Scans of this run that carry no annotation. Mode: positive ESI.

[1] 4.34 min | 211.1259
[70.0293,78]
[74.9748,7]
[86.0629,35]
[92.9879,15]
[98.0291,66]
[110.0310,10]
[111.9988,9]
[114.0626,41]
[127.0602,14]
[130.9763,13]
[138.1018,85]
[148.9869,8]
[153.0401,26]
[154.0490,100]
[155.0563,8]
[155.1301,32]
[165.1177,10]
[166.0987,15]
[166.9991,9]
[183.1289,48]
[194.0947,10]
[211.1245,84]

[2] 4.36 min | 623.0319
[269.9226,4]
[287.9347,4]
[289.9309,8]
[290.9151,5]
[291.9268,4]
[331.9449,12]
[333.9402,4]
[351.9512,9]
[353.9460,5]
[373.9568,5]
[393.9640,24]
[395.9596,4]
[413.9707,15]
[415.9668,14]
[455.9826,18]
[457.9789,7]
[475.9903,22]
[477.9855,38]
[540.0042,100]
[541.0074,9]
[558.0145,33]
[623.0320,87]

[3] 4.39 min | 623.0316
[269.9228,4]
[287.9351,4]
[289.9307,8]
[290.9164,5]
[291.9281,4]
[329.9467,4]
[331.9438,13]
[351.9516,10]
[353.9473,5]
[373.9556,5]
[393.9634,23]
[395.9595,5]
[413.9707,15]
[415.9660,16]
[455.9820,20]
[457.9770,7]
[475.9899,23]
[477.9856,37]
[540.0042,100]
[541.0078,10]
[558.0142,34]
[623.0314,83]

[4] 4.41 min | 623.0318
[269.9240,5]
[287.9348,6]
[289.9321,7]
[290.9142,5]
[291.9269,4]
[311.9360,4]
[331.9440,12]
[333.9383,4]
[351.9518,10]
[353.9471,5]
[393.9636,25]
[395.9605,4]
[413.9716,14]
[415.9656,13]
[455.9831,19]
[457.9788,6]
[475.9902,23]
[477.9858,38]
[540.0040,100]
[541.0056,9]
[558.0154,34]
[623.0314,91]

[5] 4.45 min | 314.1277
[184.0921,5]
[205.0215,2]
[212.0887,11]
[213.0915,3]
[223.0301,1]
[240.0863,1]
[256.2501,2]
[268.0831,100]
[269.0855,14]
[270.0898,1]
[286.0956,6]
[287.0948,2]

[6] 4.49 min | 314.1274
[130.9751,2]
[148.9874,2]
[184.0915,6]
[185.0959,1]
[187.0088,1]
[205.0193,2]
[212.0896,12]
[213.0924,2]
[268.0829,100]
[269.0857,13]
[270.0893,2]
[286.0937,6]

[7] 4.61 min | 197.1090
[70.0294,47]
[72.0455,12]
[95.0169,16]
[98.0281,81]
[100.0452,7]
[111.9978,9]
[121.0024,13]
[124.0845,58]
[125.0413,5]
[127.0620,5]
[136.0831,4]
[137.0443,4]
[141.1143,14]
[148.9882,4]
[150.9464,4]
[152.0826,4]
[153.0426,23]
[154.0493,100]
[155.0565,5]
[169.1112,17]
[180.0824,6]
[197.1092,39]

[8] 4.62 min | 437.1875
[130.9713,8]
[148.9896,10]
[205.0182,5]
[229.1355,5]
[437.1866,100]

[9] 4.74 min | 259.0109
[98.0272,4]
[98.9441,13]
[112.9617,11]
[116.9580,4]
[118.9735,5]
[130.9751,100]
[148.9877,63]
[166.9573,8]
[167.0004,38]
[168.9543,5]
[197.1110,4]
[223.0328,4]

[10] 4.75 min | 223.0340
[98.9443,18]
[130.9739,25]
[152.9978,8]
[167.0343,8]
[169.0119,8]
[190.9808,64]
[192.9766,10]
[207.0139,74]
[208.9935,100]

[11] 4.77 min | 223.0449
[73.0117,5]
[93.0046,3]
[98.9455,4]
[130.9567,5]
[132.9886,4]
[150.9991,6]
[164.9617,3]
[169.0136,14]
[170.0116,3]
[189.0012,4]
[190.9810,69]
[191.9815,10]
[192.9779,5]
[195.0121,2]
[196.9561,9]
[198.9722,3]
[207.0132,64]
[208.0140,9]
[208.9932,100]
[209.9939,13]
[210.9915,7]
[214.9684,4]

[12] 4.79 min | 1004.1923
[130.9766,5]
[133.0355,6]
[168.9964,6]
[212.0855,13]
[230.1038,5]
[299.1250,5]
[327.1164,25]
[328.1320,5]
[344.1473,100]
[345.1522,17]
[346.1547,6]
[362.0937,6]
[509.1681,5]
[530.2111,5]
[622.0286,5]
[955.4518,5]
[960.4989,6]

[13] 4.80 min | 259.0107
[98.9429,11]
[112.9636,8]
[130.9759,100]
[148.9879,77]
[166.9541,13]
[166.9993,34]
[167.0554,4]
[168.9571,4]
[184.9692,9]
[185.0117,6]
[223.0269,5]

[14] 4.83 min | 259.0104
[100.9606,5]
[112.9625,19]
[130.9747,100]
[148.9884,64]
[166.9562,13]
[167.0007,38]
[184.9705,8]

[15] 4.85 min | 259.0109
[98.9439,5]
[100.9584,5]
[112.9621,4]
[116.9583,6]
[118.9736,6]
[130.9747,100]
[148.9876,70]
[166.9566,15]
[166.9994,32]
[169.1076,4]
[184.9683,4]
[205.0151,4]
[223.0358,4]

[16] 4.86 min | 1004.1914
[70.0288,5]
[148.9902,5]
[150.9830,10]
[168.9966,6]
[187.0049,6]
[212.0833,12]
[247.0861,7]
[305.1095,6]
[327.1197,18]
[344.1475,100]
[345.1494,13]
[346.1527,7]
[509.1693,5]
[1004.1965,8]

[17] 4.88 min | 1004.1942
[150.9856,4]
[212.0838,14]
[247.0884,7]
[327.1226,13]
[344.1476,100]
[345.1483,18]
[644.2772,5]
[1004.1902,7]

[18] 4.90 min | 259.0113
[86.0659,3]
[98.9458,7]
[100.9607,10]
[112.9629,18]
[119.0214,4]
[130.9753,100]
[132.9717,3]
[134.9721,4]
[148.9870,53]
[166.9562,9]
[167.0003,26]
[168.9522,4]
[184.9698,6]
[185.0104,4]
[202.9776,4]
[223.0320,8]

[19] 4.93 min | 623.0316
[269.9216,6]
[287.9347,4]
[289.9313,8]
[290.9155,4]
[329.9476,5]
[331.9441,11]
[333.9383,6]
[351.9505,11]
[352.9365,4]
[353.9471,5]
[393.9630,24]
[395.9583,4]
[413.9711,13]
[415.9663,13]
[455.9826,22]
[457.9781,6]
[475.9894,24]
[477.9858,40]
[540.0038,100]
[541.0059,10]
[558.0150,33]
[623.0309,81]

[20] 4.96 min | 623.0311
[125.9643,4]
[269.9234,4]
[289.9311,7]
[290.9148,5]
[329.9476,4]
[331.9435,13]
[333.9393,4]
[351.9511,10]
[353.9471,5]
[373.9564,5]
[391.9667,4]
[393.9635,25]
[413.9707,15]
[415.9663,14]
[455.9831,21]
[457.9783,6]
[475.9897,22]
[477.9850,37]
[540.0040,100]
[541.0076,9]
[558.0154,31]
[623.0313,84]

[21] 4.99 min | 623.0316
[269.9234,5]
[287.9344,4]
[289.9298,8]
[290.9147,4]
[291.9274,4]
[331.9438,11]
[351.9502,9]
[353.9463,5]
[373.9565,4]
[393.9642,24]
[395.9579,4]
[413.9712,18]
[415.9669,16]
[455.9832,20]
[457.9778,7]
[475.9906,23]
[477.9854,38]
[478.9848,4]
[540.0041,100]
[541.0054,9]
[558.0145,33]
[623.0316,81]

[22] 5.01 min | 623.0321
[269.9223,5]
[287.9356,4]
[289.9315,8]
[290.9165,5]
[291.9257,4]
[329.9468,5]
[331.9432,11]
[333.9391,5]
[351.9522,10]
[353.9464,5]
[373.9563,5]
[393.9641,22]
[413.9709,13]
[415.9654,16]
[455.9832,23]
[457.9779,6]
[475.9890,22]
[477.9850,39]
[540.0044,100]
[541.0055,9]
[558.0148,33]
[623.0317,93]

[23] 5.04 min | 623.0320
[125.9643,4]
[287.9344,5]
[289.9308,7]
[290.9147,5]
[291.9259,4]
[329.9472,4]
[331.9449,13]
[351.9503,8]
[353.9472,5]
[373.9574,6]
[393.9641,26]
[395.9611,5]
[413.9703,14]
[415.9668,15]
[455.9826,21]
[457.9786,7]
[475.9895,24]
[477.9852,40]
[540.0038,100]
[541.0057,9]
[558.0148,32]
[623.0314,84]

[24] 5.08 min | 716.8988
[86.0637,31]
[129.0759,17]
[147.0887,15]
[176.0154,89]
[177.0193,14]
[187.1229,15]
[189.0646,15]
[199.1639,15]
[201.1043,44]
[219.0603,41]
[229.1022,40]
[231.0617,14]
[247.0595,100]
[258.0920,17]
[284.1454,13]
[286.1269,20]
[318.0981,43]
[369.1330,18]
[415.1202,22]
[417.1350,14]
[433.1328,39]
[434.1355,15]

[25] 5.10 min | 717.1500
[86.0639,36]
[129.0760,22]
[159.0654,10]
[176.0159,100]
[187.1236,19]
[201.1051,46]
[219.0620,19]
[229.0991,24]
[231.0629,10]
[247.0600,88]
[258.0937,20]
[259.0941,10]
[284.1526,15]
[286.1297,23]
[290.1062,10]
[300.0862,9]
[300.1447,13]
[318.1010,26]
[415.1248,16]
[432.7659,10]
[433.1342,50]
[664.4207,9]

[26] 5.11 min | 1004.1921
[184.0896,5]
[212.0821,15]
[230.0958,6]
[247.0899,11]
[310.0886,5]
[327.1191,16]
[344.1477,100]
[345.1503,24]
[346.1516,7]
[362.0942,8]
[473.2074,6]
[481.1907,7]
[509.1696,17]
[644.2644,7]
[1004.2030,11]

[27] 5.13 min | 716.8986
[86.0640,31]
[129.0747,36]
[159.0689,14]
[176.0155,86]
[187.1261,14]
[201.1036,41]
[219.0629,22]
[229.1030,32]
[231.0617,14]
[247.0601,100]
[258.0944,14]
[284.1459,21]
[286.1259,25]
[300.1466,16]
[318.1016,28]
[369.1348,13]
[385.2026,13]
[415.1211,13]
[433.1327,52]
[546.2252,13]
[550.3789,13]
[715.0972,13]

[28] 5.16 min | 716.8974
[86.0637,30]
[129.0777,19]
[176.0155,100]
[187.1245,21]
[199.1635,12]
[201.1040,45]
[219.0629,19]
[226.1003,11]
[229.1047,21]
[247.0595,82]
[248.0632,14]
[258.0922,23]
[284.1502,14]
[286.1303,16]
[318.0980,30]
[342.1924,12]
[369.1303,19]
[415.1216,17]
[433.1313,43]
[482.2198,12]
[546.2249,12]
[664.4118,12]

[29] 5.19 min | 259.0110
[98.9438,5]
[112.9626,14]
[118.9730,11]
[130.9747,100]
[131.9781,6]
[148.9886,42]
[166.9556,9]
[167.0009,31]
[223.0313,8]

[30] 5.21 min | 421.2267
[82.9469,9]
[112.9622,17]
[118.9765,9]
[130.9753,93]
[146.9580,67]
[148.9879,85]
[167.0018,22]
[203.0231,8]
[205.0173,10]
[211.1278,14]
[221.0380,36]
[269.9378,11]
[289.9262,11]
[321.1333,67]
[322.1371,8]
[351.9497,9]
[373.9537,10]
[393.9668,19]
[421.2259,100]

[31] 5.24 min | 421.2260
[98.9444,13]
[112.9641,13]
[120.9402,10]
[130.9753,100]
[141.0621,10]
[146.9576,52]
[148.9878,46]
[167.0017,35]
[187.0145,8]
[203.0251,9]
[221.0381,39]
[245.9277,10]
[267.9225,10]
[321.1342,80]
[322.1355,10]
[349.9559,9]
[393.9655,23]
[421.2255,68]

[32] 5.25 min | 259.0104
[86.9429,6]
[98.9450,9]
[107.0191,6]
[112.9625,8]
[130.9742,100]
[136.0512,6]
[148.9880,49]
[166.9577,12]
[166.9993,38]
[184.9668,5]
[223.0348,5]
[229.0440,5]

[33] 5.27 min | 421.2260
[98.9439,13]
[112.9625,39]
[130.9752,100]
[148.9884,86]
[166.9994,37]
[222.0710,13]
[297.9753,12]
[311.9330,13]
[321.1367,14]
[331.9412,16]
[362.2594,28]
[393.9627,14]
[419.2696,19]
[421.2266,18]

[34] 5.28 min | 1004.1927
[212.0852,20]
[213.0887,7]
[310.0938,7]
[327.1193,17]
[328.1238,14]
[344.1482,100]
[345.1541,11]
[509.1726,10]
[510.1673,5]
[644.2612,6]
[1004.1965,18]

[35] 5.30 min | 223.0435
[132.9896,4]
[151.0011,4]
[164.9631,5]
[169.0116,8]
[190.9812,62]
[191.9812,6]
[196.9572,7]
[207.0134,89]
[208.0134,21]
[208.9930,100]
[209.9940,10]
[210.9884,7]
[214.9687,7]

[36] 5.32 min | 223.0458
[91.0241,4]
[130.9748,4]
[132.9844,5]
[136.9847,4]
[138.9860,3]
[151.0003,5]
[162.9474,3]
[169.0129,10]
[182.9391,3]
[189.0018,5]
[190.9806,60]
[191.9787,6]
[192.9769,7]
[194.9744,3]
[196.9563,5]
[207.0138,61]
[208.0148,4]
[208.9928,100]
[209.9937,10]
[210.9879,9]
[212.9937,4]
[214.9676,3]

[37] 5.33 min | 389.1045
[149.0209,9]
[167.0327,11]
[168.0349,1]
[169.0133,2]
[207.0140,19]
[208.0153,4]
[208.9942,3]
[223.0466,37]
[224.0476,9]
[225.0259,100]
[226.0265,22]
[227.0212,10]
[265.0064,2]
[266.9838,2]
[281.0384,11]
[282.0381,3]
[283.0177,7]
[284.0164,2]
[284.9980,4]
[299.0499,33]
[300.0506,11]
[301.0478,5]

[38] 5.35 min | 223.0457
[130.9737,5]
[151.0005,8]
[162.9501,4]
[169.0123,17]
[190.9815,60]
[191.9808,8]
[196.9536,6]
[207.0134,64]
[208.0125,4]
[208.9924,100]
[209.9948,9]
[210.9944,6]

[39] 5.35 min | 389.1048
[73.0114,2]
[149.0201,9]
[167.0329,9]
[168.0331,2]
[169.0144,3]
[207.0139,22]
[208.0146,4]
[208.9939,4]
[223.0466,36]
[224.0463,8]
[225.0257,100]
[226.0264,21]
[227.0220,13]
[265.0055,2]
[266.9858,3]
[281.0385,10]
[282.0380,3]
[283.0189,7]
[284.9985,3]
[299.0500,32]
[300.0511,10]
[301.0473,4]

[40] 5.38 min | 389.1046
[130.9769,9]
[149.0207,11]
[167.0020,4]
[167.0323,12]
[176.9874,5]
[207.0130,33]
[209.0115,4]
[223.0462,50]
[224.0493,6]
[225.0260,100]
[226.0257,31]
[227.0237,16]
[265.0082,5]
[266.9858,4]
[281.0386,17]
[282.0337,4]
[283.0250,9]
[284.9977,5]
[299.0504,53]
[300.0527,15]
[301.0518,5]
[387.1837,4]

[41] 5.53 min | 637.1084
[635.1313,4]
[635.2397,4]
[637.1069,100]

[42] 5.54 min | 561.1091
[263.1209,5]
[360.1805,4]
[561.1082,100]

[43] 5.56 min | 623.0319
[269.9251,5]
[287.9352,5]
[289.9318,8]
[290.9152,5]
[329.9492,5]
[331.9431,15]
[351.9524,10]
[352.9345,4]
[353.9462,5]
[373.9563,4]
[393.9640,25]
[395.9615,5]
[413.9706,15]
[415.9660,14]
[455.9834,22]
[457.9789,8]
[475.9895,26]
[477.9853,38]
[540.0042,100]
[541.0047,9]
[558.0162,34]
[623.0320,89]

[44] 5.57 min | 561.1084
[84.0517,4]
[138.8795,4]
[155.0600,4]
[360.1864,4]
[561.1067,100]

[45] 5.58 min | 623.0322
[125.9643,5]
[287.9365,4]
[289.9309,9]
[290.9154,5]
[311.9349,4]
[329.9474,4]
[331.9446,14]
[351.9504,11]
[353.9466,5]
[373.9577,4]
[393.9634,26]
[395.9601,4]
[413.9716,15]
[415.9669,15]
[455.9840,20]
[457.9796,6]
[475.9899,26]
[477.9854,38]
[540.0044,100]
[541.0068,10]
[558.0149,32]
[623.0307,83]

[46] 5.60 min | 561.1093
[360.1820,3]
[545.1025,3]
[559.1295,6]
[559.2787,3]
[561.1089,100]

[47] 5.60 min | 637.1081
[590.3132,3]
[619.0922,3]
[635.1307,2]
[635.3002,10]
[637.1083,100]

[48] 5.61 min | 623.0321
[269.9232,5]
[289.9309,10]
[290.9148,5]
[291.9267,4]
[311.9369,5]
[331.9441,12]
[333.9386,5]
[351.9521,9]
[353.9458,5]
[373.9559,5]
[393.9636,25]
[413.9711,16]
[415.9651,14]
[455.9814,21]
[457.9785,7]
[475.9899,24]
[477.9847,42]
[478.9839,4]
[540.0040,100]
[541.0074,8]
[558.0154,37]
[623.0321,86]

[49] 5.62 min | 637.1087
[283.2512,6]
[621.0944,4]
[635.3057,17]
[637.1115,100]

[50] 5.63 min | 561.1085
[263.1258,7]
[559.1326,6]
[561.1090,100]

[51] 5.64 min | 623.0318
[269.9219,4]
[287.9342,5]
[289.9309,7]
[290.9150,4]
[291.9251,5]
[329.9476,4]
[331.9432,11]
[333.9393,5]
[351.9523,8]
[353.9473,6]
[393.9633,23]
[395.9602,4]
[413.9714,14]
[415.9661,14]
[455.9831,18]
[457.9783,7]
[475.9892,19]
[477.9848,36]
[540.0041,100]
[541.0067,8]
[558.0142,32]
[623.0317,85]

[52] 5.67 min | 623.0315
[269.9232,6]
[287.9362,5]
[289.9307,8]
[290.9155,4]
[291.9245,5]
[329.9485,4]
[331.9431,12]
[351.9499,9]
[353.9481,5]
[393.9631,23]
[395.9599,4]
[413.9705,16]
[415.9666,13]
[455.9817,21]
[457.9770,6]
[475.9886,21]
[477.9847,37]
[478.9791,4]
[540.0039,100]
[541.0076,10]
[558.0150,33]
[623.0321,92]

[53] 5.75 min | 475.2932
[147.0950,3]
[223.0443,4]
[225.0264,6]
[251.0318,100]
[252.0342,15]
[269.0452,3]
[281.0384,3]
[299.0473,5]
[307.0979,93]
[308.1022,20]
[309.1069,2]
[325.1090,3]
[363.1624,68]
[364.1661,16]
[419.2254,5]
[420.2293,2]

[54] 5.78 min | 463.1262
[73.0117,4]
[149.0202,7]
[167.0326,8]
[207.0135,20]
[208.0147,3]
[223.0465,60]
[224.0477,14]
[225.0258,97]
[226.0267,21]
[227.0212,11]
[266.9846,7]
[281.0384,33]
[282.0389,11]
[283.0206,9]
[284.9969,16]
[285.9984,4]
[297.0703,4]
[299.0497,100]
[300.0500,34]
[301.0475,17]
[355.0610,11]
[356.0616,4]

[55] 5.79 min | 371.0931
[73.0114,17]
[91.0263,8]
[149.0202,14]
[167.0316,4]
[169.0139,6]
[225.0235,8]
[250.9567,5]
[266.9856,49]
[267.9826,6]
[268.9658,29]
[269.9653,5]
[281.0376,16]
[283.0169,13]
[284.0188,4]
[284.9978,100]
[285.9973,23]
[286.9948,12]
[299.0498,40]
[300.0486,10]
[301.0483,10]
[303.0070,10]
[355.0610,7]

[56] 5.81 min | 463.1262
[73.0117,4]
[149.0205,9]
[167.0327,7]
[207.0139,20]
[208.0148,4]
[223.0459,56]
[224.0468,14]
[225.0258,94]
[226.0262,21]
[227.0215,11]
[266.9842,7]
[281.0378,31]
[282.0385,10]
[283.0192,10]
[284.9973,16]
[285.9976,4]
[297.0699,5]
[299.0496,100]
[300.0500,33]
[301.0479,18]
[355.0610,9]
[356.0604,4]

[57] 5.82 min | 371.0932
[73.0105,16]
[91.0251,15]
[167.0341,9]
[168.0346,5]
[169.0174,5]
[250.9538,7]
[266.9854,29]
[268.9677,23]
[269.9638,11]
[270.9546,5]
[281.0374,14]
[283.0184,12]
[284.0200,6]
[284.9969,100]
[285.9957,33]
[286.9908,13]
[287.9941,6]
[299.0507,44]
[300.0468,5]
[301.0508,5]
[303.0025,10]
[355.0556,15]

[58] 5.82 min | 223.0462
[73.0118,3]
[91.0263,3]
[132.9866,4]
[136.9822,3]
[151.0002,7]
[162.9476,3]
[169.0106,12]
[190.9809,64]
[191.9826,7]
[192.9766,4]
[194.9766,4]
[196.9596,4]
[207.0132,77]
[208.0147,9]
[208.9932,100]
[209.9937,17]
[210.9890,7]
[214.9700,5]

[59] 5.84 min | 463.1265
[149.0203,9]
[167.0330,7]
[207.0137,17]
[208.0139,4]
[223.0463,54]
[224.0475,12]
[225.0257,100]
[226.0266,22]
[227.0213,10]
[265.0032,3]
[266.9847,7]
[281.0377,28]
[282.0382,10]
[283.0197,12]
[284.0192,3]
[284.9971,14]
[285.9969,5]
[297.0699,5]
[299.0497,99]
[300.0500,35]
[301.0479,15]
[355.0612,7]

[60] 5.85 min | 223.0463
[73.0114,10]
[190.9805,82]
[191.9810,7]
[196.9574,13]
[207.0135,100]
[208.9924,86]
[209.9888,9]
[210.9924,13]

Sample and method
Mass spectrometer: impact HD
Study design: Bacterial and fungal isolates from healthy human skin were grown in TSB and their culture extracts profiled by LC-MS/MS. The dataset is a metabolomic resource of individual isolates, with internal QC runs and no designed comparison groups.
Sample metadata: run type: pooled QC
Title: Human Skin Microbiome Isolates
